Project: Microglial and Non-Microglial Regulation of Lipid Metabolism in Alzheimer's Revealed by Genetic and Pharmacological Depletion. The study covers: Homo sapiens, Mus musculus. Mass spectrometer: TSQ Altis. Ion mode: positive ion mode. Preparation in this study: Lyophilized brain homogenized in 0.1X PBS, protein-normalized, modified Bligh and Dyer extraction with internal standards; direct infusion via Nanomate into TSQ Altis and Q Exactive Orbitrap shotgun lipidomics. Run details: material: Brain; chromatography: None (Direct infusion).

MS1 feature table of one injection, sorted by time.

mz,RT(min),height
932.1,0.40,3.7e5
533.2,0.40,3.7e5
892.0,0.40,3.6e5
944.4,0.40,3.5e5
918.5,0.40,3.2e5
906.8,0.40,3.1e5
578.9,0.40,3.1e5
711.2,0.41,9.2e5
558.5,0.41,4.3e5
730.7,0.41,4.3e5
671.8,0.41,3.3e5
635.8,0.41,3.2e5
996.4,0.41,3.1e5
658.5,0.41,3.1e5
513.1,0.42,5.2e5
830.9,0.42,4.2e5
663.5,0.42,4.1e5
721.6,0.42,3.2e5
583.3,0.43,6.1e5
595.0,0.43,5.7e5
524.8,0.43,5.5e5
618.0,0.43,3.9e5
615.3,0.43,3.6e5
826.1,0.43,3.1e5
803.8,0.43,4.0e5
634.9,0.43,3.9e5
510.8,0.43,3.7e5
522.1,0.43,3.6e5
624.3,0.43,3.4e5
823.1,0.43,3.4e5
820.0,0.43,3.4e5
950.7,0.43,3.2e5
805.9,0.43,3.1e5
672.8,0.43,3.0e5
553.5,0.43,3.0e5
550.3,0.44,7.3e5
911.0,0.44,4.8e5
912.4,0.44,4.1e5
526.2,0.44,3.8e5
845.7,0.44,3.6e5
987.5,0.44,3.1e5
651.2,0.45,7.6e5
778.8,0.45,4.5e5
989.6,0.45,3.7e5
733.8,0.45,3.4e5
704.9,0.45,3.3e5
983.6,0.45,3.1e5
967.1,0.45,3.1e5
997.6,0.46,4.1e5
580.2,0.46,3.8e5
609.1,0.46,3.8e5
543.2,0.46,3.5e5
720.6,0.46,3.1e5
690.8,0.47,5.9e5
544.3,0.47,5.1e5
689.9,0.47,4.6e5
753.2,0.47,4.1e5
938.5,0.47,3.6e5
702.9,0.47,3.6e5
632.4,0.47,3.6e5
645.3,0.48,5.5e5
649.4,0.48,4.4e5
555.7,0.48,4.1e5
577.2,0.48,3.8e5
905.3,0.48,3.3e5
954.1,0.48,3.1e5
890.5,0.48,3.1e5
978.3,0.48,3.0e5
779.9,0.49,5.2e5
746.1,0.49,4.5e5
605.0,0.49,4.0e5
893.9,0.49,3.7e5
996.7,0.49,3.5e5
684.1,0.49,3.3e5
596.4,0.49,5.1e5
597.2,0.49,4.9e5
834.9,0.49,4.7e5
598.4,0.49,3.7e5
934.5,0.49,3.5e5
517.7,0.49,3.5e5
591.2,0.49,3.3e5
846.2,0.49,3.3e5
674.4,0.50,1.3e6
625.2,0.50,4.5e5
911.6,0.50,3.8e5
678.6,0.50,3.2e5
644.9,0.50,3.1e5
544.1,0.51,4.5e5
551.7,0.51,3.8e5
586.3,0.51,3.7e5
966.5,0.51,3.6e5
663.1,0.51,3.6e5
883.0,0.51,3.2e5
876.0,0.51,3.2e5
969.6,0.51,3.0e5
718.4,0.51,3.0e5
725.1,0.52,5.1e5
921.6,0.52,4.7e5
954.5,0.52,3.3e5
856.9,0.52,3.2e5
639.8,0.53,5.1e5
640.9,0.53,4.3e5
605.9,0.53,4.0e5
559.7,0.53,3.9e5
556.9,0.53,3.9e5
901.1,0.53,3.6e5
750.0,0.53,3.4e5
668.3,0.53,3.3e5
700.8,0.53,3.3e5
736.7,0.54,5.1e5
748.6,0.54,4.3e5
564.2,0.54,4.1e5
850.7,0.54,4.0e5
865.6,0.54,3.9e5
898.7,0.54,3.8e5
733.9,0.54,3.7e5
704.0,0.54,3.5e5
667.9,0.54,3.4e5
897.0,0.54,3.3e5
714.7,0.54,3.2e5
809.8,0.54,3.1e5
825.5,0.54,5.0e5
826.6,0.54,4.9e5
727.0,0.54,3.2e5
573.4,0.55,8.1e5
575.3,0.55,7.4e5
709.4,0.55,3.8e5
921.1,0.55,3.5e5
510.3,0.55,3.1e5
926.5,0.55,3.0e5
602.9,0.56,4.7e5
605.4,0.56,4.3e5
667.0,0.56,3.8e5
952.4,0.56,3.6e5
897.7,0.56,3.5e5
967.9,0.56,3.3e5
603.8,0.56,3.1e5
629.3,0.57,4.6e5
599.7,0.57,3.4e5
714.2,0.57,3.4e5
938.1,0.57,3.2e5
968.6,0.57,3.0e5
891.6,0.57,3.0e5
961.7,0.58,4.2e5
825.1,0.58,3.6e5
757.0,0.58,3.6e5
865.1,0.58,3.6e5
685.0,0.58,3.4e5
663.9,0.58,3.3e5
710.0,0.58,3.2e5
615.1,0.58,3.1e5
908.6,0.58,3.0e5
941.3,0.58,3.0e5
711.4,0.59,8.1e5
730.4,0.59,6.0e5
781.8,0.59,5.8e5
821.0,0.59,4.0e5
618.4,0.59,3.6e5
892.4,0.59,3.6e5
612.6,0.59,3.5e5
941.8,0.59,3.2e5
656.9,0.59,3.2e5
744.7,0.59,3.1e5
977.7,0.59,3.0e5
660.8,0.59,3.0e5
901.6,0.59,4.1e5
629.6,0.59,3.6e5
677.5,0.59,3.5e5
956.4,0.59,3.4e5
917.3,0.59,3.2e5
668.6,0.60,4.2e5
881.4,0.60,4.1e5
527.2,0.60,4.1e5
594.4,0.60,3.7e5
689.8,0.60,3.3e5
883.2,0.60,3.1e5
529.5,0.61,5.1e5
803.0,0.61,4.9e5
753.1,0.61,4.8e5
596.9,0.61,3.9e5
560.3,0.61,3.6e5
913.2,0.61,3.4e5
914.5,0.61,3.3e5
582.7,0.61,3.2e5
514.7,0.61,3.1e5
732.9,0.61,3.0e5
673.7,0.61,3.0e5
632.7,0.61,3.0e5
748.9,0.62,3.6e5
705.9,0.62,3.5e5
564.4,0.62,3.5e5
727.8,0.62,3.3e5
650.7,0.63,4.8e5
871.0,0.63,4.0e5
883.6,0.63,3.8e5
536.2,0.63,3.7e5
916.4,0.63,3.6e5
579.3,0.63,3.5e5
684.0,0.63,3.1e5
686.0,0.63,3.0e5
687.7,0.64,4.4e5
744.4,0.64,3.8e5
898.2,0.64,3.6e5
979.7,0.64,3.5e5
691.0,0.64,3.4e5
731.9,0.64,3.3e5
978.6,0.64,3.3e5
610.7,0.64,3.3e5
777.9,0.64,4.2e5
659.2,0.64,3.7e5
536.6,0.64,3.3e5
589.0,0.64,3.2e5
872.8,0.64,3.2e5
754.1,0.65,9.7e5
727.3,0.65,3.5e5
600.6,0.65,3.2e5
970.4,0.65,3.2e5
595.9,0.66,4.5e5
508.8,0.66,3.5e5
622.0,0.66,3.4e5
550.8,0.66,3.4e5
661.1,0.66,3.2e5
595.0,0.67,6.4e5
657.4,0.67,5.8e5
807.0,0.67,3.9e5
569.1,0.67,3.8e5
951.7,0.67,3.7e5
516.3,0.67,3.7e5
561.4,0.67,3.5e5
763.7,0.67,3.2e5
792.7,0.68,8.5e5
734.6,0.68,7.6e5
598.8,0.68,4.2e5
810.8,0.68,3.5e5
625.8,0.68,3.3e5
882.6,0.68,3.2e5
884.1,0.68,3.2e5
758.1,0.69,5.0e5
512.9,0.69,4.0e5
600.3,0.69,4.0e5
601.1,0.69,3.9e5
613.1,0.69,3.9e5
624.8,0.69,3.8e5
648.8,0.69,3.4e5
594.0,0.69,3.2e5
690.9,0.69,3.1e5
912.2,0.69,3.0e5
717.4,0.69,4.7e5
847.3,0.69,4.2e5
728.7,0.69,3.3e5
616.7,0.69,3.3e5
743.9,0.69,3.2e5
932.8,0.69,3.2e5
506.8,0.69,3.2e5
647.2,0.70,5.2e5
632.2,0.70,4.8e5
705.5,0.70,4.8e5
809.9,0.70,3.9e5
520.4,0.70,3.6e5
646.4,0.71,5.5e5
845.4,0.71,4.7e5
687.4,0.71,4.1e5
645.4,0.71,3.9e5
644.8,0.71,3.9e5
576.3,0.71,3.9e5
877.6,0.71,3.7e5
724.9,0.71,3.7e5
709.6,0.71,3.5e5
580.8,0.71,3.3e5
907.6,0.71,3.3e5
752.7,0.72,5.8e5
666.6,0.72,4.9e5
554.1,0.72,3.8e5
535.0,0.72,3.7e5
667.4,0.72,3.7e5
608.3,0.72,3.6e5
669.4,0.73,6.6e5
721.5,0.73,5.3e5
608.0,0.73,3.2e5
609.4,0.74,3.7e5
614.4,0.74,3.6e5
863.8,0.74,3.5e5
635.1,0.74,3.4e5
903.1,0.74,3.4e5
880.1,0.74,3.2e5
895.4,0.74,3.8e5
990.1,0.74,3.7e5
972.3,0.74,3.2e5
599.7,0.74,3.1e5
962.6,0.74,3.1e5
745.3,0.75,6.6e5
847.5,0.75,4.3e5
563.0,0.75,4.0e5
763.0,0.75,3.7e5
877.1,0.75,3.6e5
689.1,0.75,3.5e5
707.3,0.75,3.3e5
632.6,0.75,3.1e5
679.2,0.76,5.0e5
686.5,0.76,4.2e5
601.4,0.76,3.7e5
531.9,0.76,3.7e5
826.8,0.76,3.3e5
612.4,0.76,3.2e5
572.8,0.77,3.7e5
997.6,0.77,3.6e5
610.0,0.77,3.4e5
865.4,0.77,3.1e5
833.9,0.77,3.0e5
512.2,0.78,7.1e5
921.5,0.78,4.9e5
508.2,0.78,3.9e5
551.6,0.78,3.8e5
703.5,0.78,3.5e5
677.1,0.78,3.3e5
642.0,0.78,3.2e5
576.3,0.79,5.4e5
578.6,0.79,4.5e5
924.6,0.79,4.2e5
553.1,0.79,4.1e5
831.2,0.79,3.8e5
913.5,0.79,3.8e5
684.3,0.79,3.5e5
685.4,0.79,3.2e5
721.1,0.79,3.2e5
550.0,0.79,3.2e5
886.6,0.79,3.0e5
873.4,0.79,5.4e5
551.3,0.79,4.7e5
596.3,0.79,4.4e5
872.4,0.79,4.2e5
654.4,0.79,4.0e5
871.8,0.79,3.9e5
898.3,0.79,3.4e5
655.6,0.79,3.4e5
862.5,0.79,3.1e5
545.3,0.80,5.6e5
546.3,0.80,4.2e5
549.3,0.80,4.1e5
603.5,0.80,3.9e5
544.4,0.80,3.5e5
856.5,0.81,5.6e5
855.7,0.81,5.4e5
537.4,0.81,5.4e5
860.5,0.81,4.3e5
592.4,0.81,3.7e5
557.1,0.81,3.6e5
634.0,0.81,3.6e5
614.4,0.81,3.5e5
653.6,0.81,3.4e5
986.7,0.81,3.4e5
594.3,0.81,3.3e5
629.9,0.81,3.2e5
858.6,0.81,3.1e5
961.4,0.81,3.1e5
532.7,0.81,3.0e5
556.7,0.82,5.9e5
932.6,0.82,5.5e5
513.2,0.82,3.9e5
748.4,0.82,3.7e5
778.8,0.82,3.7e5
888.2,0.82,3.7e5
906.5,0.82,3.4e5
935.9,0.82,3.4e5
914.5,0.82,3.3e5
763.7,0.82,3.1e5
595.2,0.83,7.3e5
626.5,0.83,5.0e5
627.5,0.83,4.0e5
670.4,0.83,3.4e5
893.5,0.83,3.2e5
550.4,0.84,7.9e5
697.9,0.84,6.0e5
697.3,0.84,5.5e5
510.1,0.84,4.5e5
824.4,0.84,4.2e5
857.5,0.84,3.9e5
992.2,0.84,3.7e5
508.5,0.84,3.5e5
888.7,0.84,3.5e5
994.5,0.84,3.4e5
911.4,0.84,3.3e5
851.9,0.84,3.3e5
618.1,0.84,3.1e5
646.9,0.84,3.7e5
577.0,0.84,3.6e5
905.6,0.84,3.3e5
559.1,0.84,3.3e5
581.2,0.84,3.2e5
967.5,0.84,3.2e5
941.6,0.84,3.1e5
671.2,0.84,3.1e5
901.8,0.85,6.5e5
621.0,0.85,4.1e5
827.2,0.85,3.6e5
928.4,0.85,3.5e5
577.5,0.85,3.4e5
889.6,0.85,3.4e5
632.9,0.85,3.4e5
689.6,0.85,3.2e5
